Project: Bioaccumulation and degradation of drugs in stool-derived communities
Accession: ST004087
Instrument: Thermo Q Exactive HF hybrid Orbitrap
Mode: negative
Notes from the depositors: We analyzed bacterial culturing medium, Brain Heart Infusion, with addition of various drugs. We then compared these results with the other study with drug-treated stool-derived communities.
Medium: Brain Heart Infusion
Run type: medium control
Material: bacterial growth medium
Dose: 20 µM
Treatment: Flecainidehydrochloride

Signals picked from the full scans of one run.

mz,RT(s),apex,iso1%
100.933,20,1.6e6,-
173.926,20,1.2e6,-
144.923,20,1.2e6,-
187.941,20,1.0e6,-
299.919,20,7.9e5,16
362.876,20,6.3e5,19
99.925,20,5.5e5,-
232.931,20,5.4e5,18
163.897,20,4.1e5,-
129.936,20,3.6e5,-
117.928,20,3.3e5,-
265.851,20,3.1e5,-
218.929,20,2.7e5,-
207.931,20,2.7e5,-
150.941,20,2.6e5,-
267.848,20,2.5e5,-
116.920,20,2.4e5,-
229.937,20,2.4e5,-
221.903,20,2.2e5,-
119.907,20,1.8e5,-
233.930,20,1.7e5,-
87.924,20,1.6e5,-
114.933,20,1.5e5,-
321.872,20,1.4e5,-
231.033,21,3.8e5,-
282.959,21,3.3e5,-
188.933,21,3.1e5,-
144.943,21,2.0e5,-
170.870,21,1.8e5,-
228.070,21,1.7e5,-
277.021,21,1.7e5,-
180.973,21,1.6e5,-
101.933,21,1.5e5,-
197.963,21,1.4e5,-
135.970,21,2.9e5,-
240.911,21,2.6e5,-
140.985,21,1.6e5,-
349.867,21,1.4e5,-
203.002,22,5.8e5,-
587.383,22,4.3e5,37
180.899,22,3.5e5,-
788.100,22,2.9e5,38
188.986,22,2.1e5,-
112.962,22,1.5e5,-
627.177,22,6.7e5,-
576.179,22,5.8e5,-
549.160,22,5.0e5,-
597.145,22,4.6e5,-
513.183,22,1.8e5,-
326.904,22,1.6e5,-
488.077,23,5.8e5,19
233.154,23,4.5e5,17
258.916,23,4.2e5,-
220.147,23,3.9e5,-
180.030,23,3.6e5,-
239.129,23,6.1e5,-
567.392,23,5.8e5,36
365.216,23,5.3e5,27
381.211,23,3.6e5,-
362.047,23,2.1e5,-
583.387,23,1.3e5,-
61.987,24,1.1e6,-
547.017,24,6.6e5,-
545.019,24,3.6e5,-
502.224,24,1.4e5,-
265.148,24,1.3e5,-
118.050,24,6.6e5,-
365.246,24,5.8e5,-
102.948,24,5.6e5,-
387.115,24,4.4e5,-
104.034,24,4.0e5,-
119.034,24,3.3e5,-
695.566,24,3.0e5,-
141.045,24,2.8e5,-
667.534,24,2.7e5,-
470.198,24,2.1e5,-
375.275,25,1.5e6,20
270.150,25,8.9e5,-
179.056,25,4.1e5,-
260.060,25,3.3e5,-
196.007,25,3.0e5,-
186.056,25,2.7e5,-
128.959,25,1.9e5,-
141.001,25,1.2e6,-
180.066,25,1.1e6,-
214.087,25,1.1e6,-
293.176,25,9.9e5,-
228.103,25,7.0e5,-
198.150,25,6.8e5,-
276.124,25,6.4e5,-
184.134,25,6.1e5,-
194.118,25,6.0e5,-
166.087,25,4.8e5,-
309.171,25,3.6e5,-
367.231,25,3.5e5,-
253.145,25,2.9e5,-
305.023,25,2.7e5,-
337.030,25,1.9e5,-
301.012,25,1.8e5,-
287.033,25,1.7e5,-
319.039,25,1.6e5,-
301.048,25,1.4e5,-
150.055,25,1.5e6,-
149.024,25,1.3e6,-
164.035,25,1.3e6,-
204.066,25,1.1e6,-
172.040,25,1.0e6,-
123.008,25,1.0e6,-
181.050,25,7.4e5,-
223.020,25,6.9e5,-
209.004,25,6.9e5,-
172.080,25,6.3e5,-
241.010,25,6.0e5,-
299.161,25,5.7e5,-
191.013,25,5.2e5,-
228.160,25,4.6e5,-
255.026,25,4.3e5,-
92.995,25,4.2e5,-
205.029,25,3.7e5,-
214.145,25,3.7e5,-
273.017,25,3.6e5,-
179.034,25,3.6e5,-
262.145,25,3.1e5,-
178.050,25,3.0e5,-
109.029,25,2.9e5,-
173.093,25,2.7e5,-
259.001,25,2.5e5,-
141.016,25,2.5e5,-
333.018,25,2.4e5,-
239.015,25,2.3e5,-
207.008,25,2.1e5,-
219.008,25,2.0e5,-
311.169,25,1.9e5,-
299.016,25,1.9e5,-
237.035,25,1.8e5,-
251.015,25,1.8e5,-
347.034,25,1.7e5,-
315.028,25,1.7e5,-
173.023,25,1.7e5,-
176.071,25,1.7e5,-
283.021,25,1.7e5,-
363.029,25,1.6e5,-
303.028,25,1.6e5,-
317.006,25,1.6e5,-
200.071,25,1.5e5,-
257.006,25,1.4e5,-
297.037,25,1.4e5,-
269.006,25,1.4e5,-
413.131,26,1.5e6,23
229.098,26,1.4e6,15
180.878,26,1.2e6,-
144.991,26,1.1e6,-
235.926,26,1.1e6,-
79.956,26,9.3e5,-
226.018,26,9.2e5,-
153.022,26,9.2e5,-
186.040,26,9.1e5,-
215.038,26,8.2e5,-
217.017,26,7.7e5,-
277.184,26,7.5e5,21
135.970,26,7.5e5,-
428.186,26,7.4e5,20
176.997,26,6.9e5,-
174.056,26,6.8e5,-
249.153,26,6.8e5,-
172.991,26,6.6e5,-
559.061,26,6.2e5,-
201.022,26,6.2e5,-
291.200,26,5.7e5,-
128.996,26,5.5e5,-
153.019,26,5.4e5,-
249.985,26,5.4e5,-
191.019,26,5.4e5,-
224.935,26,4.9e5,-
190.897,26,4.7e5,-
354.240,26,4.3e5,-
266.964,26,4.0e5,-
230.946,26,3.8e5,-
329.234,26,3.4e5,-
230.013,26,3.3e5,-
305.216,26,3.2e5,-
114.784,26,3.1e5,-
509.133,26,2.9e5,-
239.997,26,2.7e5,-
309.044,26,2.6e5,-
114.786,26,2.4e5,-
313.032,26,2.1e5,-
331.022,26,2.1e5,-
188.071,26,2.0e5,-
325.185,26,1.9e5,-
319.231,26,1.9e5,-
221.024,26,1.9e5,-
271.021,26,1.9e5,-
293.049,26,1.9e5,-
281.025,26,1.9e5,-
319.002,26,1.8e5,-
204.993,26,1.8e5,-
249.018,26,1.8e5,-
349.013,26,1.7e5,-
142.996,26,1.6e5,-
365.024,26,1.6e5,-
236.999,26,1.6e5,-
165.066,26,1.5e5,-
171.007,26,1.5e5,-
263.083,26,1.4e5,-
299.198,26,1.3e5,-
267.010,26,1.3e5,-
497.092,26,1.4e6,22
541.091,26,6.4e5,-
336.859,26,3.7e5,-
183.848,26,3.5e5,-
212.002,26,3.3e5,-
165.019,26,3.1e5,-
185.845,26,2.7e5,-
188.002,26,2.3e5,-
189.931,26,1.7e5,-
247.120,26,1.7e5,-
252.948,26,1.7e5,-
80.964,26,1.3e5,-
213.070,27,1.0e6,-
128.948,27,9.0e5,-
175.061,27,7.3e5,-
437.291,27,1.6e5,-
119.975,27,1.4e5,-
309.182,27,1.4e5,-
130.943,27,5.5e5,-
151.051,27,2.7e5,-
173.926,27,2.5e5,-
256.131,27,2.2e5,-
139.006,27,1.5e5,-
172.867,27,1.3e5,-
160.841,28,1.4e6,-
162.838,28,1.4e6,-
94.994,28,1.2e6,-
187.861,28,9.4e5,-
242.013,28,7.4e5,-
189.858,28,5.5e5,-
164.836,28,4.4e5,-
180.899,28,3.7e5,-
129.019,28,3.7e5,-
166.087,28,3.5e5,-
255.822,28,2.3e5,-
257.819,28,2.3e5,-
170.870,28,1.9e5,-
134.864,28,1.8e5,-
102.956,28,1.6e5,-
214.880,28,1.5e5,-
248.922,28,1.4e5,-
182.896,28,1.4e5,-
116.928,28,1.1e6,-
232.931,28,4.3e5,-
146.965,28,3.9e5,-
215.033,28,3.8e5,-
167.931,28,2.8e5,-
240.911,28,2.8e5,-
140.985,28,2.7e5,-
225.061,28,2.7e5,-
421.187,28,2.5e5,-
204.028,28,2.2e5,-
128.959,28,2.0e5,-
199.108,28,2.0e5,-
129.975,28,1.8e5,-
217.030,28,1.8e5,-
377.086,28,1.5e5,-
214.087,28,1.4e6,12
231.089,28,1.2e6,13
116.071,28,1.2e6,-
222.113,28,5.7e5,-
256.192,28,2.7e5,-
208.098,29,1.3e6,-
173.081,29,1.1e6,-
255.129,29,1.0e6,-
172.080,29,9.3e5,-
184.134,29,8.5e5,-
189.040,29,5.2e5,-
198.059,29,2.7e5,-
152.071,29,2.3e5,-
194.045,29,2.1e5,-
274.109,29,1.9e5,-
210.113,29,1.4e5,-
159.102,29,1.4e6,-
138.055,29,1.1e6,-
228.160,29,9.7e5,-
313.177,29,9.0e5,14
276.124,29,7.8e5,-
260.096,29,5.2e5,-
112.040,29,4.7e5,-
262.109,29,4.1e5,-
158.064,29,3.8e5,-
194.082,29,3.7e5,-
170.118,29,3.6e5,-
154.050,29,2.9e5,-
171.066,29,2.3e5,-
226.108,30,8.5e5,13
115.039,30,4.6e5,-
300.018,30,3.6e5,-
325.965,30,3.2e5,-
285.071,30,2.8e5,-
256.098,30,2.7e5,-
206.064,30,2.6e5,-
132.867,30,2.4e5,-
327.963,30,2.1e5,-
325.176,30,2.0e5,-
169.050,30,1.7e5,-
369.167,30,1.5e5,-
266.140,30,1.5e5,-
201.090,30,1.5e5,-
214.145,30,1.0e6,-
268.080,30,9.7e5,11
401.193,30,7.7e5,22
341.021,30,5.5e5,-
212.093,30,5.4e5,-
283.076,30,3.8e5,-
128.107,30,3.7e5,-
380.156,30,2.5e5,-
168.102,30,2.4e5,-
258.051,30,2.3e5,-
332.135,30,2.2e5,-
423.175,30,2.2e5,-
242.082,30,2.2e5,-
500.262,30,2.0e5,-
353.101,30,2.0e5,-
157.086,30,1.9e5,-
346.023,30,1.6e5,-
306.036,30,1.5e5,-
183.066,30,1.4e5,-
336.068,30,1.3e5,-
239.140,30,1.3e6,15
190.087,30,7.8e5,13
401.230,30,7.6e5,26
262.145,30,7.2e5,18
145.086,30,4.9e5,-
113.007,30,3.1e5,-
182.118,30,3.0e5,-
130.032,30,2.9e5,-
248.093,30,2.7e5,-
347.162,30,1.9e5,-
237.124,30,1.9e5,-
186.122,30,1.8e5,-
125.060,30,1.7e5,-
98.024,31,1.6e6,-
162.055,31,8.9e5,13
156.012,31,7.3e5,-
244.098,31,5.6e5,-
153.022,31,4.7e5,-
387.214,31,3.8e5,-
248.129,31,2.7e5,-
314.122,31,2.6e5,-
268.117,31,2.3e5,-
239.997,31,2.3e5,-
435.214,31,1.8e5,-
236.105,31,1.8e5,-
331.133,31,1.7e5,-
341.135,31,1.7e5,-
179.001,31,1.6e5,-
172.061,31,1.1e6,-
197.045,31,7.7e5,-
269.060,31,2.4e5,-
256.119,31,2.2e5,-
201.113,31,1.9e5,-
181.061,31,1.9e5,-
333.146,31,1.5e5,-
114.092,31,1.5e5,-
162.982,31,1.5e5,-
272.114,31,1.4e5,-
128.948,32,1.1e6,-
343.049,32,9.2e5,-
225.124,32,8.6e5,10
157.050,32,6.1e5,-
163.039,32,4.8e5,-
259.192,32,4.2e5,-
199.058,32,4.1e5,-
194.996,32,3.5e5,-
143.034,32,3.0e5,-
213.994,32,2.8e5,-
370.068,32,2.7e5,-
292.119,32,2.3e5,-
269.187,32,2.1e5,-
219.052,32,2.0e5,-
250.120,32,1.7e5,-
255.135,32,1.5e5,-
127.039,32,1.6e6,7
187.097,32,1.5e6,-
285.146,32,8.4e5,15
255.171,32,5.3e5,-
152.035,32,4.8e5,-
230.082,32,4.7e5,-
93.034,32,4.2e5,-
235.926,32,3.6e5,-
269.114,32,3.2e5,-
391.034,32,3.0e5,-
299.919,32,2.9e5,-
253.002,32,2.5e5,-
231.160,32,2.1e5,-
79.956,32,2.0e5,-
119.975,32,1.9e5,-
396.214,32,1.9e5,-
267.135,32,1.8e5,-
242.103,32,1.5e5,-
289.012,32,1.5e5,-
